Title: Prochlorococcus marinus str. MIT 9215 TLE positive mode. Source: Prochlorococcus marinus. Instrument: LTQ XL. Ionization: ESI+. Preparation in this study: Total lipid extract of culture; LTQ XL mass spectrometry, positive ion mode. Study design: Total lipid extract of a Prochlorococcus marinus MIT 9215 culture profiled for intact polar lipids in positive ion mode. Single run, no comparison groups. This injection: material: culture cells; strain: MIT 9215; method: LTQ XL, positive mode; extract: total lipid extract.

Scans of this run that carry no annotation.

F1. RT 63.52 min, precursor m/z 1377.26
strong (>30%): 1350.7332 1229.0498 1353.2659 1299.1167 1335.4464 1303.6433 1308.2643 1359.3286 1273.8176 1357.3866 1281.3018 1268.9272 1310.0107 1278.5044

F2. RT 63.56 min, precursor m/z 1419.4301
strong (>30%): 1387.1554 1382.1256 1365.8689 1289.8540
medium (5-30%): 1402.7108 1393.4379 1388.7053 1368.9271 1411.9896 1353.1324 1334.7100 1059.6152 1373.3313 1383.5510

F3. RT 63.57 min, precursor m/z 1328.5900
strong (>30%): 1259.1814 1228.4237 1293.5811 1260.8262 1304.6923 1310.2343 1236.3411 1239.1948 1311.1010 1296.1832 1292.8914 1138.5352 984.5764 1063.4471

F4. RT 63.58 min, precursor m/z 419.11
strong (>30%): 149.0249 274.9904 293.0534 350.8297 126.9452
medium (5-30%): 282.9093 358.8551 274.2948 360.9619 334.9119 351.9341 373.0217 401.1469 360.2549

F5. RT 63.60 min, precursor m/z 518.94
strong (>30%): 281.0038 502.9813
medium (5-30%): 298.9004
weak (<5%): 415.0081

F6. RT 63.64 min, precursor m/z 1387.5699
strong (>30%): 1341.9502 1320.3040
medium (5-30%): 1286.7946 1204.4648 1361.4969 1334.7041 1307.4797 1270.1572 1368.7239 1327.2527 1351.1244 1366.2897 1363.4417 966.4760

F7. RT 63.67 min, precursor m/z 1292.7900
strong (>30%): 1219.5911 1263.1592 1272.6613 1199.6144 1270.0635 853.3237 1180.2310 1185.9882 1156.4889 1112.8577 1284.2150 1148.7528 1181.0714 1120.2141

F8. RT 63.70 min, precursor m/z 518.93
strong (>30%): 281.0961 503.0031
medium (5-30%): 298.7790 415.0750

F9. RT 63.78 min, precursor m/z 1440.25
strong (>30%): 1290.4762 1391.6935 1368.7410 1414.6316 1174.9137 1204.4963 1412.3081 1429.9205 1370.2726 1420.8286 695.8805 1392.6914 1417.4655 1388.6335

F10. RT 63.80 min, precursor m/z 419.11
strong (>30%): 148.9189 274.9351 293.0360 126.9806 350.8931 282.8790
medium (5-30%): 360.7843 358.9980 274.1185 351.8951 349.9128 401.1435 383.1207 332.8443

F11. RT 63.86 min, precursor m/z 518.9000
strong (>30%): 281.0731 503.0620
medium (5-30%): 298.6987
weak (<5%): 415.0567

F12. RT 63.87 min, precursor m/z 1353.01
strong (>30%): 1290.6860 1337.4143 1336.4619 1319.1787 1107.4158 1279.0177 1234.8652 1267.9254 1303.8357 1316.6001 1329.5894 1330.6516 1333.6163 909.9032
